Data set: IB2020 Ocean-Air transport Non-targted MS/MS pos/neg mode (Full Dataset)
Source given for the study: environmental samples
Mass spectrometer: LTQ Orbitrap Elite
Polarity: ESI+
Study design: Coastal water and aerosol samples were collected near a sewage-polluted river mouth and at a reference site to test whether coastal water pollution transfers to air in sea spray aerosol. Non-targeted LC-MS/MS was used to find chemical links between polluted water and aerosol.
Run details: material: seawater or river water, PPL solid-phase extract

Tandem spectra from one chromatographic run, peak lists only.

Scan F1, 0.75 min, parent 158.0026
97.0069[13] 106.9912[41] 125.0017[100] 130.0071[5] 148.0176[5] 158.0019[12]

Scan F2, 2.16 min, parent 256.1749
56.9328[22] 76.9614[25] 82.0528[26] 86.0414[26] 107.0562[29] 119.9941[32] 134.0606[26] 136.8761[26] 139.0508[72] 139.0742[49] 140.0780[33] 141.8504[29] 156.1011[53] 196.0963[49] 196.1325[57] 210.1117[44] 220.1317[48] 224.0908[33] 225.8595[41] 238.1075[100] 238.1434[59] 238.1788[73]

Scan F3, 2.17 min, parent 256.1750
95.0669[40] 95.0723[41] 100.9071[52] 139.0505[100] 149.1334[37] 152.0715[39] 156.1013[55] 170.1087[38] 181.0636[54] 193.7706[36] 196.1329[85] 210.1122[58] 211.1429[66] 212.0251[37] 220.0948[55] 220.1335[44] 238.1064[78] 238.1426[98]

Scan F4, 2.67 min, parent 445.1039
277.0930[2] 293.0671[2] 305.1537[2] 321.1205[4] 365.1457[68] 427.1532[2] 445.1023[100]

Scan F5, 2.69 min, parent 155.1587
91.0536[17] 92.0598[28] 93.0660[2] 121.0973[73] 155.1582[100]

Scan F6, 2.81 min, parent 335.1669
303.1396[85] 335.1653[100]

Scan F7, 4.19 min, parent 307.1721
185.1353[100] 186.1385[8] 307.1713[76]

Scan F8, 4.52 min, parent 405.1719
360.0077[1] 405.1707[100]

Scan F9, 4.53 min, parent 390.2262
220.1319[1] 326.1382[1] 326.1749[1] 344.1503[1] 346.2356[2] 372.1434[2] 372.1815[2] 372.2151[1] 390.2236[100]

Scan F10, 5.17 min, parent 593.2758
53.0446[3] 65.9186[18] 65.9222[4] 65.9308[6] 66.0306[3] 100.0831[3] 137.0939[4] 140.1059[100] 141.1093[18] 167.0684[3] 184.1516[3] 207.8548[3] 218.2197[3] 229.2270[2] 249.0042[3] 261.1281[4] 299.0293[3] 344.1676[3] 345.1726[3] 393.2071[4] 407.1817[4] 415.1854[3] 455.9927[3] 461.2361[6] 535.2608[9] 557.2217[3] 575.2460[5] 575.3768[17]

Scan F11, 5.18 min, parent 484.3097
89.0589[4] 133.0853[5] 183.0999[3] 201.1107[100] 202.1141[31] 245.1365[24] 246.1401[11] 283.1719[2] 289.1625[23] 290.1660[13] 333.1882[8] 334.1902[6] 378.2151[3] 421.2427[6] 422.2434[6] 467.1676[2]

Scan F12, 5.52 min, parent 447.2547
107.0842[1] 119.0841[1] 123.0788[1] 133.0997[1] 151.0734[1] 151.1097[1] 187.1100[1] 219.1365[1] 251.1414[1] 281.1479[1] 323.1605[1] 341.1697[1] 355.1512[1] 365.1696[1] 365.2063[1] 369.1684[1] 375.1957[10] 383.1422[1] 383.1817[2] 385.1549[1] 385.1967[1] 387.1776[1] 401.1956[1] 411.1735[2] 411.2133[1] 429.1863[4] 429.2263[1] 447.2489[100]

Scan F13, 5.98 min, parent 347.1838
157.0998[3] 159.1155[3] 183.1156[3] 187.1108[3] 213.1256[3] 215.1259[4] 229.1206[3] 231.0995[3] 231.1370[3] 241.1214[3] 241.1572[3] 255.1379[4] 255.1728[9] 257.1527[3] 257.1882[3] 269.1150[3] 269.1524[5] 283.1672[11] 285.1825[3] 287.1251[3] 287.1614[6] 301.1413[5] 301.1774[17] 311.1258[4] 311.1615[7] 329.1365[7] 329.1721[21] 347.1806[100]

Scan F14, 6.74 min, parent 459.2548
51.0282[5] 89.0588[1] 387.2324[11] 388.2370[1] 441.2249[1] 459.2533[100]

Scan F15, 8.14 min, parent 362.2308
88.0384[5] 129.0686[7] 133.0639[2] 135.1158[3] 174.0900[30] 175.0737[7] 192.1004[100] 194.9145[2] 210.1108[92] 227.0376[2] 230.9681[2] 257.2941[2] 316.2277[3] 326.1830[2] 344.1853[3] 344.2204[18] 362.2339[61]

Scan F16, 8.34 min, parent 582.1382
70.9574[2] 98.0965[2] 119.8795[3] 130.0715[2] 138.1223[2] 222.2183[2] 329.2723[2] 330.1643[4] 441.3977[2] 456.1730[3] 474.2042[6] 492.1689[4] 508.3934[3] 510.1820[42] 528.1439[4] 546.1591[100] 546.4104[7] 564.4222[13] 580.3182[3] 582.1403[19]

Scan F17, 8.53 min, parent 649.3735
109.9769[2] 121.1004[6] 147.0801[4] 149.0956[4] 151.1107[3] 157.9960[3] 163.1112[5] 167.1062[5] 173.0948[3] 181.1212[4] 191.1423[3] 207.1371[4] 221.1525[6] 227.1408[3] 233.1535[3] 254.7693[2] 294.7256[3] 380.9722[2] 416.0730[3] 487.2835[31] 488.2871[4] 501.2998[2] 505.3299[9] 572.2928[3] 577.3506[100] 578.3540[8] 611.3091[3] 631.3135[3]

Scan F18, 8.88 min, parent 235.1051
111.0529[20] 151.0382[52] 152.0414[3] 235.1049[100]

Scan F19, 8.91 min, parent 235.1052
111.0528[17] 151.0381[46] 152.0414[1] 235.1048[100]

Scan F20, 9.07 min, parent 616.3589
156.1009[4] 220.1675[3] 266.2094[4] 290.1498[2] 294.2044[4] 318.1440[7] 408.3215[4] 426.3336[3] 482.3590[11] 483.3628[3] 500.3697[31] 501.3733[9] 506.3003[2] 518.3799[100] 519.3833[30] 580.3350[9] 581.3373[3] 598.3457[7] 599.3488[3] 616.3560[20]

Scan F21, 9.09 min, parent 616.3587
156.1007[4] 220.1684[2] 266.2094[3] 281.2095[2] 294.2042[4] 318.1442[7] 408.3212[3] 426.3337[3] 482.3594[11] 500.3696[30] 501.3740[2] 506.2987[2] 518.3799[100] 519.3833[8] 580.3357[8] 598.3452[7] 616.3549[21]

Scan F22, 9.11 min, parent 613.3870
95.0852[21] 107.0852[20] 109.1004[29] 121.1004[26] 123.1166[19] 125.0957[15] 133.1010[18] 135.1166[21] 137.0954[24] 145.1007[16] 149.0949[32] 151.1113[22] 163.1115[16] 165.1274[15] 167.1061[19] 173.1329[15] 185.0957[18] 191.1424[18] 195.1169[19] 201.1266[20] 207.1380[16] 225.1246[23] 233.1323[18] 251.1424[16] 457.2737[24] 577.3589[18] 595.3746[25] 613.3938[100]

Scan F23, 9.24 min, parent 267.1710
81.0691[4] 95.0846[4] 98.9835[7] 109.1002[4] 117.0537[4] 119.0847[3] 135.1160[3] 145.1004[3] 147.1159[4] 183.1150[4] 197.1309[6] 207.1162[3] 207.1366[3] 209.1309[4] 211.1106[4] 211.1466[5] 221.1312[5] 223.1469[4] 225.1271[8] 225.1634[6] 231.1732[3] 235.1689[3] 239.1419[6] 239.1777[4] 249.1286[6] 249.1647[8] 249.1839[5] 267.1736[100]

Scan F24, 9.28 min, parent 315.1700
114.9606[2] 115.9668[2] 116.9731[3] 153.1014[2] 154.1076[48] 155.1112[4] 170.0847[87] 171.0882[7] 181.0856[2] 186.1638[4] 315.1693[100]

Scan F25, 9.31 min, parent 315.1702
114.9605[1] 115.9667[2] 116.9731[2] 153.1013[2] 154.1075[34] 170.0846[65] 171.0883[2] 181.0856[2] 186.1637[3] 283.1131[2] 315.1690[100]

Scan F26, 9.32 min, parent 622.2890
156.1012[4] 180.1365[2] 184.0723[6] 432.2629[5] 488.2894[7] 506.2982[22] 524.3095[100] 530.2333[3] 586.2577[3] 604.2747[12] 622.2819[32]

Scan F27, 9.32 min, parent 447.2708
81.0694[7] 95.0847[11] 97.1004[7] 105.0690[8] 109.1003[11] 111.0796[10] 121.1003[10] 123.0792[8] 123.1155[8] 133.1005[10] 135.1161[7] 137.0587[7] 137.1317[7] 145.1006[10] 147.1157[8] 149.1311[7] 155.0092[14] 159.1166[9] 161.1321[9] 164.0694[12] 175.1475[8] 185.1318[8] 207.1360[7] 311.2572[7] 411.2463[7] 419.1938[7] 424.1206[9] 447.2643[100]

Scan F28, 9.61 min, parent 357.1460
95.0850[1] 109.1008[1] 121.1009[1] 149.1319[1] 159.1167[1] 161.1322[1] 297.1844[1] 339.1930[1] 339.2306[1] 339.2668[1] 357.1461[100]

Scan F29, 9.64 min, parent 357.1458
95.0845[1] 107.0845[1] 109.1002[1] 121.1004[1] 123.1158[1] 133.1003[1] 159.1158[1] 297.1850[1] 339.1921[1] 339.2294[1] 339.2671[1] 357.1461[100]

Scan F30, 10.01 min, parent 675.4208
184.0711[4] 259.1296[4] 261.2207[2] 323.1967[5] 339.1893[7] 341.2054[11] 357.2011[39] 375.2116[100]

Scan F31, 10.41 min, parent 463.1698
133.0635[2] 159.1155[2] 379.0969[3] 381.1189[2] 397.1093[8] 399.1270[5] 417.1360[45] 422.1409[13] 435.1465[64] 440.1519[100] 445.2489[2] 458.1622[35] 463.1673[11]

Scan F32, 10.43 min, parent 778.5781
86.0957[17] 184.0723[22] 185.1641[7] 199.1794[24] 213.1583[28] 227.1739[80] 281.2181[6] 295.2364[6] 326.2418[88] 340.2574[100] 371.1622[3] 372.1651[3] 394.3026[5] 408.3197[4] 411.3311[13] 425.3472[9] 439.3253[81] 453.3408[47] 507.3864[4] 524.4139[5] 552.4092[18] 566.4251[5]

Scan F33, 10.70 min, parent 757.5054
174.9663[3] 184.0717[6] 202.9607[32] 235.1288[17] 236.1320[3] 353.2820[50] 354.2849[12] 407.2935[9] 408.2935[3] 435.2867[100] 436.2894[29] 451.2805[4] 453.2974[2] 515.2430[42] 516.2448[12] 533.2529[21] 534.2561[7] 601.3859[3] 627.3644[5] 628.3699[3] 645.3776[25] 646.3787[10] 757.5028[16]

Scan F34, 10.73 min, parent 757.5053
174.9666[3] 184.0721[5] 202.9607[36] 235.1289[19] 236.1312[2] 353.2822[52] 354.2845[11] 407.2929[10] 408.2941[4] 435.2871[100] 436.2901[27] 451.2816[3] 515.2435[40] 516.2457[12] 533.2537[22] 534.2559[8] 601.3896[2] 627.3661[5] 628.3723[2] 645.3784[22] 646.3806[8] 757.5034[15]

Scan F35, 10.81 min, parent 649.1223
183.9792[3] 184.9629[2] 234.9894[4] 250.9976[8] 252.0043[7] 261.9762[9] 269.0074[14] 270.0132[2] 274.9962[2] 275.0211[3] 278.9790[6] 279.9869[69] 280.9899[5] 283.0132[2] 298.0130[4] 303.0023[7] 336.0158[2] 354.0257[30] 355.0330[4] 358.0338[8] 372.0363[100] 373.0394[14] 395.0521[9] 414.0829[2]

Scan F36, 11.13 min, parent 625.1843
153.0021[4] 155.0182[5] 171.0127[20] 453.1092[13] 482.1489[59] 483.1570[13] 509.1321[5] 510.1432[14] 511.1871[11] 520.1260[10] 522.1050[18] 536.1140[29] 537.1264[72] 538.1321[7] 550.1385[22] 554.1721[8] 560.1215[15] 565.1636[19] 568.1403[16] 569.1923[100] 575.1454[42] 582.1637[20] 592.1436[6] 593.1535[15] 596.1848[21] 597.1871[53] 610.1538[4] 625.1816[60]

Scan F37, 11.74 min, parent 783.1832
67.8840[6] 177.0844[7] 203.0179[5] 210.1018[5] 278.8468[6] 353.0656[6] 458.4284[6] 555.2101[13] 692.7033[6] 728.7396[6] 783.1799[100]

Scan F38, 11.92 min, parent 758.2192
73.0461[3] 91.0566[18] 114.0719[3] 149.0438[22] 167.0543[37] 190.0697[2] 221.0831[12] 223.0623[3] 225.0414[22] 227.0202[3] 239.0935[29] 281.0489[16] 285.0077[9] 299.0597[100] 299.0866[2] 303.0181[3] 326.9630[2] 341.0156[9] 342.9941[2] 344.9735[17] 355.0678[23] 359.0260[64] 415.0335[20] 418.9914[3] 429.0875[5] 474.9955[2]

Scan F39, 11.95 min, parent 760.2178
91.0564[27] 114.0726[7] 149.0435[26] 167.0541[48] 221.0824[13] 225.0411[25] 226.0430[8] 227.0398[7] 239.0930[31] 240.0938[12] 241.0906[11] 281.0477[17] 285.0058[9] 299.0593[100] 300.0590[33] 301.0566[46] 344.9723[13] 345.9716[9] 346.9716[13] 355.0674[16] 356.0673[9] 357.0666[17] 359.0256[51] 360.0252[26] 361.0233[41] 415.0338[16] 416.0334[10] 417.0318[18]

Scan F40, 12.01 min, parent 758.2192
73.0463[4] 91.0565[17] 114.0726[5] 149.0439[21] 167.0541[35] 221.0822[11] 223.0621[4] 225.0408[21] 227.0210[5] 239.0933[32] 281.0492[17] 285.0075[10] 299.0596[100] 324.7592[2] 341.0165[8] 342.9957[2] 344.9740[15] 355.0676[28] 359.0258[68] 359.1898[2] 373.0768[4] 385.1734[3] 415.0334[21] 418.9922[4] 429.0839[6] 545.3378[2] 604.6492[2]

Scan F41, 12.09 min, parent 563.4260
306.2084[1] 311.1443[12] 312.1477[2] 563.4242[100]

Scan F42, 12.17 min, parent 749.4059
65.9226[28] 105.0365[34] 125.0653[28] 136.1175[35] 139.9211[29] 147.9937[38] 224.0739[28] 226.0168[29] 226.8653[30] 229.2098[37] 252.2330[30] 323.0847[53] 365.3247[29] 379.1843[55] 385.1742[100] 399.3015[87] 409.9308[36] 424.0961[30] 443.3301[65] 473.4569[35] 503.2168[38] 513.5164[30] 621.3663[71]

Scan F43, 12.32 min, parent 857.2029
65.0119[2] 75.9852[2] 151.1968[2] 228.2266[2] 297.2381[2] 322.3661[2] 448.8016[2] 561.3519[2] 673.7466[2] 857.1982[100]

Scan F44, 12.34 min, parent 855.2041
81.0974[3] 127.8327[3] 158.1937[3] 183.9185[3] 186.0506[4] 206.7824[4] 227.1991[5] 229.0320[4] 230.9909[4] 238.2865[3] 269.0757[3] 305.2086[9] 325.2098[8] 327.1899[11] 345.2016[23] 352.4254[4] 381.2345[6] 399.2475[22] 449.9000[4] 629.4106[58] 640.4634[4] 650.5164[4] 698.0465[5] 835.3353[6] 855.1988[100]

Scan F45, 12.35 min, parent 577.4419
325.1599[17] 326.1635[2] 405.2209[1] 577.4398[100]

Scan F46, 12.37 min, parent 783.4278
87.0475[2] 270.9842[11] 273.1786[10] 288.9932[2] 329.0258[5] 555.2173[100] 556.2205[23] 557.2189[3] 783.4244[47]

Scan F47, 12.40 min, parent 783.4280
87.0463[2] 270.9843[10] 273.1786[9] 329.0256[5] 555.2177[100] 556.2209[25] 557.2186[6] 783.4252[47]

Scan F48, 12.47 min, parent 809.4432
89.9368[3] 230.9919[3] 270.9843[17] 273.1791[6] 288.9951[4] 299.1934[9] 329.0252[7] 555.2170[100] 556.2189[9] 581.2327[51] 582.2339[5] 809.4393[76]

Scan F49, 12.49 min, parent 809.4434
89.9364[4] 230.9917[2] 270.9846[19] 273.1785[7] 288.9931[4] 299.1937[10] 329.0257[8] 555.2174[100] 556.2208[15] 581.2330[57] 582.2373[10] 809.4393[94]

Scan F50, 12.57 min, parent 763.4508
68.9066[2] 76.8916[2] 90.0067[2] 114.0718[2] 148.1154[2] 149.0196[2] 230.9910[5] 231.9951[3] 232.9870[4] 256.2946[2] 285.2397[9] 286.2441[4] 307.2212[6] 308.2235[4] 325.2325[56] 326.2362[23] 327.2375[13] 364.6819[2] 385.1319[2] 460.8552[4] 490.8109[2] 535.4290[95] 536.4322[37] 537.4357[100] 553.2411[5] 742.5604[3]

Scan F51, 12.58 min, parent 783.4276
87.0458[2] 270.9841[11] 273.1781[10] 329.0252[5] 555.2169[100] 555.2897[2] 555.3242[2] 556.2201[26] 557.2181[8] 783.4241[47]
